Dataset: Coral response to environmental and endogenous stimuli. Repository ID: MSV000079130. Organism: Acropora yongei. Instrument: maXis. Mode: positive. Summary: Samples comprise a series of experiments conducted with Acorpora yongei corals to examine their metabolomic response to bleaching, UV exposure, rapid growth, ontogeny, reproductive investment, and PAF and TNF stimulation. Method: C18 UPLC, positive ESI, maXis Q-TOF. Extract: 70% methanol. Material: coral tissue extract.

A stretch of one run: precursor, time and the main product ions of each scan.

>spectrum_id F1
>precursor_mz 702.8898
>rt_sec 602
135.008 [0.14];
158.964 [0.28];
194.110 [0.13];
216.935 [0.16];
226.951 [1.00];
228.954 [0.24];
279.017 [0.16];
292.129 [0.14];
294.946 [0.20];
362.928 [0.70];
378.852 [0.14];
427.337 [0.14];
453.275 [0.14];
498.892 [0.18]
END

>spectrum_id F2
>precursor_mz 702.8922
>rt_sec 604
158.961 [0.19];
200.948 [0.11];
209.078 [0.10];
226.950 [1.00];
294.939 [0.17];
311.930 [0.11];
362.932 [0.41];
374.880 [0.10];
428.909 [0.10];
430.909 [0.16];
433.915 [0.10];
437.183 [0.11];
481.290 [0.12];
643.481 [0.10]
END

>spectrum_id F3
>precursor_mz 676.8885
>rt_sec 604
134.996 [0.20];
200.948 [0.39];
226.949 [0.44];
265.161 [0.18];
336.926 [1.00];
353.881 [0.18];
404.912 [0.47];
405.908 [0.17];
497.198 [0.20];
502.894 [0.16];
561.039 [0.21];
637.442 [0.19];
673.456 [0.23];
673.580 [0.18]
END

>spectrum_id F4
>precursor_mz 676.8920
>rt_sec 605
123.041 [0.17];
158.964 [0.21];
200.953 [1.00];
201.169 [0.16];
226.954 [0.25];
233.907 [0.14];
268.941 [0.15];
336.927 [0.19];
337.931 [0.16];
407.276 [0.16];
408.172 [0.16];
541.723 [0.15];
648.638 [0.15];
673.520 [0.15]
END

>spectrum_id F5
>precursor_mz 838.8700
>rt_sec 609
135.008 [0.18];
164.147 [0.20];
226.950 [1.00];
227.979 [0.17];
235.132 [0.16];
294.938 [0.51];
362.926 [0.81];
393.295 [0.24];
405.915 [0.16];
430.914 [0.62];
466.871 [0.16];
470.343 [0.15];
498.905 [0.34];
498.917 [0.16]
END

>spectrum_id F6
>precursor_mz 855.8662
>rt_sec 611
184.076 [0.18];
226.950 [1.00];
311.927 [0.41];
314.918 [0.18];
362.925 [0.26];
363.946 [0.15];
378.914 [0.20];
379.914 [0.19];
400.906 [0.16];
446.902 [0.31];
447.908 [0.27];
472.910 [0.21];
528.916 [0.22];
582.883 [0.24]
END

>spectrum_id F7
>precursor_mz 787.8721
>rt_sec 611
135.006 [0.19];
158.967 [0.23];
226.952 [1.00];
227.958 [0.19];
243.943 [0.36];
244.970 [0.19];
294.946 [0.35];
296.876 [0.18];
310.928 [0.30];
311.929 [0.35];
362.930 [0.28];
378.912 [0.26];
414.262 [0.18];
557.256 [0.20]
END

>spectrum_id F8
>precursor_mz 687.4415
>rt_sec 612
151.146 [0.57];
158.959 [0.56];
169.051 [0.71];
200.952 [0.60];
226.953 [1.00];
242.023 [0.74];
270.974 [0.68];
295.154 [0.70];
331.116 [0.55];
336.923 [0.54];
343.916 [0.56];
346.130 [0.64];
397.181 [0.73];
542.797 [0.56]
END

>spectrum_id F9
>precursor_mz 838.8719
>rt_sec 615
118.969 [0.16];
158.967 [0.16];
226.950 [0.85];
284.908 [0.33];
294.940 [0.33];
295.950 [0.16];
362.928 [1.00];
369.891 [0.17];
394.891 [0.16];
399.210 [0.15];
430.912 [0.59];
498.896 [0.24];
531.868 [0.16];
771.488 [0.16]
END

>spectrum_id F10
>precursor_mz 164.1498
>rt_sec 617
103.056 [0.04];
109.084 [0.04];
115.050 [0.05];
120.080 [0.18];
121.088 [0.18];
133.845 [0.04];
133.993 [0.05];
134.097 [0.59];
135.104 [1.00];
136.107 [0.25];
148.113 [0.23];
149.121 [0.28];
150.124 [0.07];
162.130 [0.05]
END

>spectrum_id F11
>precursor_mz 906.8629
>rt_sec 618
136.004 [0.19];
216.920 [0.15];
226.949 [1.00];
243.932 [0.16];
294.941 [0.22];
362.926 [0.40];
363.936 [0.16];
371.072 [0.16];
420.887 [0.15];
430.917 [0.66];
432.910 [0.15];
498.901 [0.32];
520.843 [0.15];
785.613 [0.17]
END

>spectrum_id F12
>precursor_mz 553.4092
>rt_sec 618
174.952 [0.19];
197.081 [0.15];
216.923 [0.17];
226.951 [0.19];
263.199 [0.21];
280.893 [0.18];
313.181 [1.00];
336.919 [0.15];
344.948 [0.14];
379.252 [0.15];
455.304 [0.16];
467.250 [0.17];
550.625 [0.33];
551.346 [0.20]
END

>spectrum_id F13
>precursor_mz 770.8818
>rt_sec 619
158.963 [0.89];
174.936 [0.17];
195.104 [0.21];
226.951 [1.00];
261.110 [0.20];
268.054 [0.20];
294.937 [0.41];
336.941 [0.22];
362.928 [0.65];
413.269 [0.26];
430.913 [0.51];
432.842 [0.20];
478.857 [0.17];
530.845 [0.17]
END

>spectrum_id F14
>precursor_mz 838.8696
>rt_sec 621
150.130 [0.34];
200.956 [0.18];
218.920 [0.24];
226.951 [1.00];
266.936 [0.18];
294.939 [0.64];
362.927 [0.85];
430.912 [0.45];
432.928 [0.20];
485.946 [0.24];
498.913 [0.39];
566.896 [0.24];
617.486 [0.21];
666.825 [0.25]
END

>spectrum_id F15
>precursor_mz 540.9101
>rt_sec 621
129.989 [0.15];
134.991 [0.16];
158.963 [0.33];
200.954 [1.00];
202.962 [0.14];
203.069 [0.18];
238.112 [0.17];
273.219 [0.15];
343.037 [0.20];
366.911 [0.13];
455.314 [0.15];
483.282 [0.14];
504.345 [0.14];
520.468 [0.16]
END

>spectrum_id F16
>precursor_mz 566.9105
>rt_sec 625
91.976 [0.09];
136.009 [0.09];
157.078 [0.10];
158.964 [0.81];
226.951 [1.00];
228.963 [0.11];
234.116 [0.09];
282.284 [0.10];
301.178 [0.11];
337.170 [0.11];
393.296 [0.22];
433.186 [0.09];
497.310 [0.09];
565.347 [0.17]
END

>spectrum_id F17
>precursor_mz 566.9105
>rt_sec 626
90.974 [0.14];
158.963 [0.65];
160.012 [0.08];
203.178 [0.07];
226.951 [1.00];
227.956 [0.13];
228.956 [0.16];
337.209 [0.08];
362.844 [0.07];
362.939 [0.08];
384.817 [0.07];
401.161 [0.07];
431.212 [0.07];
510.506 [0.07]
END

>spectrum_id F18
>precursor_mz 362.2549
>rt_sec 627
90.976 [0.56];
100.933 [0.20];
123.081 [0.31];
124.079 [0.30];
133.095 [0.27];
158.965 [0.78];
179.140 [1.00];
180.143 [0.22];
226.947 [0.29];
230.060 [0.30];
232.065 [0.20];
249.105 [0.25];
305.166 [0.30];
307.231 [0.20]
END

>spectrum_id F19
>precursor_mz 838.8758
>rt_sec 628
157.090 [0.14];
158.971 [0.29];
226.950 [1.00];
231.048 [0.12];
243.947 [0.17];
294.940 [0.26];
296.931 [0.13];
343.193 [0.14];
362.929 [0.58];
396.892 [0.14];
430.912 [0.28];
532.888 [0.12];
566.898 [0.14];
665.840 [0.13]
END

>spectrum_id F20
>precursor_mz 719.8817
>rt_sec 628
106.951 [0.18];
107.968 [0.19];
200.951 [0.39];
226.953 [1.00];
243.936 [0.35];
308.898 [0.17];
338.886 [0.18];
357.102 [0.20];
362.925 [0.36];
379.928 [0.38];
388.253 [0.18];
393.308 [0.25];
430.932 [0.18];
717.590 [0.26]
END

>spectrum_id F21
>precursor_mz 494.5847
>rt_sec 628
125.132 [0.68];
158.969 [0.81];
165.929 [0.88];
201.053 [0.78];
240.141 [0.92];
256.261 [0.74];
265.136 [0.77];
286.123 [0.76];
290.102 [0.85];
309.822 [0.64];
318.798 [0.73];
318.886 [1.00];
363.793 [0.67];
462.743 [0.85]
END

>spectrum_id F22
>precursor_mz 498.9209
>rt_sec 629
90.975 [0.07];
136.113 [0.07];
158.963 [1.00];
182.944 [0.06];
226.954 [0.51];
227.015 [0.06];
227.958 [0.05];
294.949 [0.06];
304.934 [0.06];
339.154 [0.05];
425.213 [0.05];
436.166 [0.05];
456.310 [0.08];
497.278 [0.05]
END

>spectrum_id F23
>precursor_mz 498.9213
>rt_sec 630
158.963 [1.00];
159.967 [0.07];
160.965 [0.12];
171.997 [0.07];
200.957 [0.06];
226.883 [0.10];
226.954 [0.43];
251.097 [0.08];
251.126 [0.06];
294.938 [0.09];
329.174 [0.07];
496.426 [0.06];
496.575 [0.11];
497.281 [0.10]
END

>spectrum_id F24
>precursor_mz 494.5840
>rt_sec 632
187.033 [0.68];
193.083 [0.73];
226.947 [0.74];
238.884 [0.73];
242.288 [0.83];
244.904 [0.88];
301.129 [0.68];
313.873 [1.00];
337.194 [0.77];
359.228 [0.74];
363.780 [0.68];
378.665 [0.86];
492.399 [0.71];
492.543 [0.73]
END

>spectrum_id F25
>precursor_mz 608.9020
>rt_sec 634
135.004 [0.17];
200.954 [0.82];
226.952 [0.18];
265.966 [0.16];
268.084 [0.17];
270.980 [0.25];
334.202 [0.23];
336.925 [1.00];
337.862 [0.22];
337.935 [0.32];
404.915 [0.39];
472.911 [0.17];
526.833 [0.16];
576.905 [0.17]
END

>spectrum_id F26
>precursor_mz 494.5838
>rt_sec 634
158.962 [0.86];
186.890 [0.70];
194.086 [0.67];
242.281 [1.00];
245.127 [0.62];
252.878 [0.92];
270.314 [0.55];
297.107 [0.80];
349.170 [0.53];
417.273 [0.55];
489.839 [0.67];
491.377 [0.73];
492.302 [0.91];
492.454 [0.56]
END

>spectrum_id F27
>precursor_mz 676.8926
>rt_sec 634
120.951 [0.15];
132.986 [0.16];
135.004 [0.13];
158.967 [0.13];
181.086 [0.13];
200.954 [1.00];
204.150 [0.15];
242.916 [0.13];
270.943 [0.14];
305.132 [0.13];
336.928 [0.35];
338.931 [0.15];
424.274 [0.15];
614.536 [0.14]
END

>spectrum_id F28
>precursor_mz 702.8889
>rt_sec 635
200.955 [0.08];
226.954 [1.00];
227.958 [0.12];
228.954 [0.09];
265.959 [0.07];
294.943 [0.26];
328.203 [0.06];
332.192 [0.06];
339.195 [0.06];
343.901 [0.06];
345.201 [0.08];
362.934 [0.22];
430.920 [0.12];
573.849 [0.06]
END

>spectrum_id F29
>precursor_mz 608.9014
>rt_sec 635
184.894 [0.16];
200.955 [1.00];
226.957 [0.15];
230.931 [0.16];
239.968 [0.15];
252.875 [0.35];
266.995 [0.18];
268.938 [0.20];
270.990 [0.17];
283.273 [0.15];
321.136 [0.16];
368.133 [0.16];
393.296 [0.15];
407.966 [0.14]
END

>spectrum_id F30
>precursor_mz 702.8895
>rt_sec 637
158.965 [0.22];
200.950 [0.10];
216.921 [0.13];
218.124 [0.09];
226.953 [1.00];
227.955 [0.20];
294.938 [0.40];
362.931 [0.33];
364.292 [0.09];
430.915 [0.09];
502.906 [0.09];
642.551 [0.13];
645.364 [0.09];
667.899 [0.10]
END
